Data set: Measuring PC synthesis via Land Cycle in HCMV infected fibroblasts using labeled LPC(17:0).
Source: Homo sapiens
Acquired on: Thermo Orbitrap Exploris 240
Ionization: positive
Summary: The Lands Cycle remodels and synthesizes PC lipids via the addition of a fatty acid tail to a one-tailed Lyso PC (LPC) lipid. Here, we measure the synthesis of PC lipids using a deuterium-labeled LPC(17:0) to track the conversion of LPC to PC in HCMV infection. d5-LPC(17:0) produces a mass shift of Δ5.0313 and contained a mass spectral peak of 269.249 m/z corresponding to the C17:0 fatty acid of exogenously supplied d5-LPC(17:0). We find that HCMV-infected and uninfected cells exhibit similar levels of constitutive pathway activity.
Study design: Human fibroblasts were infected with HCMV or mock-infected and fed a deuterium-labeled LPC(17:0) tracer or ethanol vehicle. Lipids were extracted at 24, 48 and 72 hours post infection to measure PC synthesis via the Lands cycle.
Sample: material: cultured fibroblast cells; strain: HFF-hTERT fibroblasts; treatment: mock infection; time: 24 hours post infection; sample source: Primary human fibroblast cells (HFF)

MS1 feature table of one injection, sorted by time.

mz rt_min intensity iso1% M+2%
672.630 8.76 8.4e4 - -
366.373 8.76 6.1e4 - -
654.619 8.76 5.6e4 - -
905.670 8.77 3.0e5 - -
835.666 8.77 8.0e4 67 -
899.652 8.77 7.3e4 - -
662.645 8.77 6.7e4 - -
853.652 8.77 6.3e4 - -
694.611 8.77 6.0e4 - -
830.665 8.78 2.8e5 59 -
895.641 8.78 7.9e4 - -
548.504 8.78 6.6e4 - -
550.527 8.78 6.1e4 - -
835.695 8.80 2.4e5 - -
650.572 8.80 1.6e5 34 -
701.681 8.80 1.1e5 54 -
734.666 8.80 1.0e5 47 -
655.527 8.80 9.9e4 - -
790.709 8.80 7.1e4 - -
790.657 8.80 6.8e4 - -
655.603 8.80 6.7e4 - -
1002.781 8.80 6.1e4 58 -
590.520 8.80 6.0e4 - -
636.559 8.81 8.2e5 47 -
868.679 8.81 4.8e5 63 -
596.566 8.81 4.5e5 47 -
339.289 8.81 4.5e5 16 -
610.614 8.81 3.8e5 38 -
696.650 8.81 3.7e5 56 -
754.672 8.81 2.6e5 59 -
706.613 8.81 2.6e5 51 -
851.699 8.81 2.5e5 - -
826.668 8.81 2.3e5 46 -
344.321 8.81 1.8e5 - -
609.545 8.81 1.8e5 - -
332.321 8.81 1.7e5 - -
906.672 8.81 1.6e5 - -
647.501 8.81 1.5e5 50 -
768.689 8.81 1.3e5 - -
675.534 8.81 1.3e5 44 -
689.589 8.81 1.0e5 - -
759.704 8.81 9.8e4 - -
682.635 8.81 9.7e4 - -
673.651 8.81 8.9e4 - -
753.678 8.81 8.1e4 - -
699.515 8.81 7.3e4 - -
922.660 8.81 7.3e4 - -
325.274 8.81 7.2e4 - -
652.533 8.81 5.8e4 - -
836.696 8.82 7.8e5 - -
814.714 8.82 7.7e5 - -
668.619 8.82 2.4e5 53 -
688.588 8.82 9.3e4 - -
973.657 8.82 8.2e4 55 -
654.640 8.82 7.3e4 - -
824.615 8.83 1.2e5 - -
660.632 8.83 1.1e5 - -
915.834 8.83 1.0e5 83 -
642.616 8.83 1.0e5 48 -
668.656 8.84 7.7e4 - -
382.171 8.84 6.4e4 - -
681.484 8.84 5.7e4 - -
863.696 8.85 2.0e5 54 21
589.517 8.85 1.3e5 - -
834.636 8.85 6.3e4 - -
862.713 8.86 1.8e5 - -
549.524 8.86 1.2e5 - -
567.535 8.86 1.1e5 48 -
800.734 8.86 9.6e4 64 -
618.618 8.86 8.3e4 - -
681.603 8.86 7.3e4 - -
763.749 8.86 6.6e4 - -
658.611 8.87 2.8e5 38 -
721.596 8.87 2.1e5 48 -
749.728 8.87 1.9e5 39 -
737.748 8.87 1.8e5 59 -
840.729 8.87 1.2e5 - -
794.604 8.87 7.6e4 - -
795.608 8.87 7.0e4 - -
664.623 8.87 6.5e4 - -
277.180 8.87 5.8e4 - -
723.734 8.88 7.7e5 50 13
828.648 8.88 3.7e5 60 -
850.630 8.88 1.5e5 48 -
709.719 8.88 1.3e5 55 -
716.640 8.88 1.3e5 62 -
927.834 8.88 8.9e4 - -
777.656 8.88 7.3e4 - -
1121.728 8.88 7.1e4 - -
586.592 8.88 6.3e4 - -
684.614 8.89 7.8e5 44 9
826.713 8.89 5.7e5 45 -
848.695 8.89 5.6e5 53 14
856.679 8.89 2.4e5 - -
732.630 8.89 1.1e5 63 -
682.611 8.89 1.0e5 45 -
808.703 8.89 8.7e4 - -
575.501 8.89 8.6e4 - -
749.687 8.89 6.9e4 - -
663.495 8.90 1.8e5 35 -
669.578 8.90 1.4e5 - -
715.510 8.90 1.2e5 - -
537.524 8.91 5.0e5 41 -
577.517 8.91 4.9e5 38 -
555.535 8.91 4.7e5 39 -
656.654 8.91 2.7e5 46 -
657.543 8.91 1.4e5 57 -
1037.634 8.91 7.9e4 - -
617.549 8.91 7.5e4 - -
427.369 8.91 7.0e4 - -
652.588 8.92 3.1e5 60 -
894.695 8.92 1.8e5 - -
625.540 8.92 1.2e5 - -
874.711 8.92 7.7e4 - -
1174.054 8.92 7.7e4 - -
509.456 8.92 6.7e4 - -
714.618 8.92 6.5e4 - -
1267.149 8.93 8.1e5 100 42
481.425 8.93 7.3e5 34 -
735.734 8.93 6.2e5 56 -
674.625 8.93 5.8e5 53 -
597.545 8.93 5.6e5 38 -
584.566 8.93 5.4e5 34 -
703.697 8.93 5.2e5 47 15
624.559 8.93 5.0e5 41 -
332.321 8.93 3.7e5 - -
658.579 8.93 3.6e5 37 -
696.608 8.93 3.1e5 49 -
756.688 8.93 2.9e5 53 -
663.534 8.93 2.9e5 46 -
1318.233 8.93 2.6e5 82 -
612.608 8.93 2.4e5 53 -
1244.060 8.93 2.1e5 94 40
692.666 8.93 2.0e5 40 -
686.585 8.93 1.9e5 - -
761.731 8.93 1.7e5 - -
857.682 8.93 1.6e5 - -
736.681 8.93 1.6e5 45 -
738.598 8.93 1.6e5 67 -
1221.097 8.93 1.5e5 69 -
776.652 8.93 1.4e5 - -
793.757 8.93 1.3e5 47 -
677.486 8.93 1.2e5 - -
1295.145 8.93 1.2e5 109 -
827.702 8.93 1.2e5 - -
1219.075 8.93 1.2e5 - -
784.720 8.93 1.2e5 35 -
645.576 8.93 1.2e5 - -
692.637 8.93 1.1e5 - -
565.567 8.93 1.1e5 - -
733.699 8.93 8.6e4 - -
647.560 8.93 8.4e4 - -
852.730 8.93 8.3e4 - -
810.636 8.93 8.3e4 - -
804.674 8.93 7.7e4 - -
689.681 8.93 7.5e4 - -
732.582 8.93 7.2e4 - -
854.662 8.93 7.2e4 - -
665.460 8.93 6.5e4 - -
896.702 8.93 6.3e4 - -
728.569 8.93 6.1e4 - -
836.543 8.93 5.9e4 - -
800.569 8.93 5.6e4 - -
742.673 8.94 6.9e5 43 13
313.274 8.94 5.1e5 - -
707.702 8.94 2.1e5 56 -
657.585 8.94 2.0e5 - -
774.749 8.94 1.8e5 - -
1211.110 8.94 1.6e5 84 -
721.719 8.94 1.5e5 42 -
766.654 8.94 1.1e5 - -
707.542 8.94 1.0e5 - -
681.499 8.94 9.9e4 - -
662.538 8.94 9.0e4 - -
695.612 8.94 8.7e4 - -
789.762 8.94 7.5e4 - -
765.644 8.94 5.7e4 - -
791.631 8.94 5.6e4 - -
628.587 8.95 1.2e5 - -
704.504 8.95 1.0e5 - -
1260.075 8.95 8.9e4 - -
685.517 8.95 6.4e4 - -
786.680 8.95 6.1e4 - -
601.486 8.95 6.0e4 - -
656.619 8.96 8.1e5 46 11
341.305 8.96 6.8e5 25 -
635.501 8.96 4.7e5 43 -
687.515 8.96 3.8e5 45 -
755.502 8.96 1.5e5 - -
818.719 8.97 4.5e5 34 -
895.698 8.97 1.5e5 - -
882.694 8.97 1.2e5 - -
840.702 8.97 1.2e5 - -
1009.804 8.97 1.1e5 75 -
749.486 8.97 1.1e5 - -
314.277 8.97 1.0e5 - -
697.654 8.97 7.8e4 - -
679.431 8.97 6.4e4 - -
852.647 8.97 5.8e4 - -
680.522 8.98 6.2e4 - -
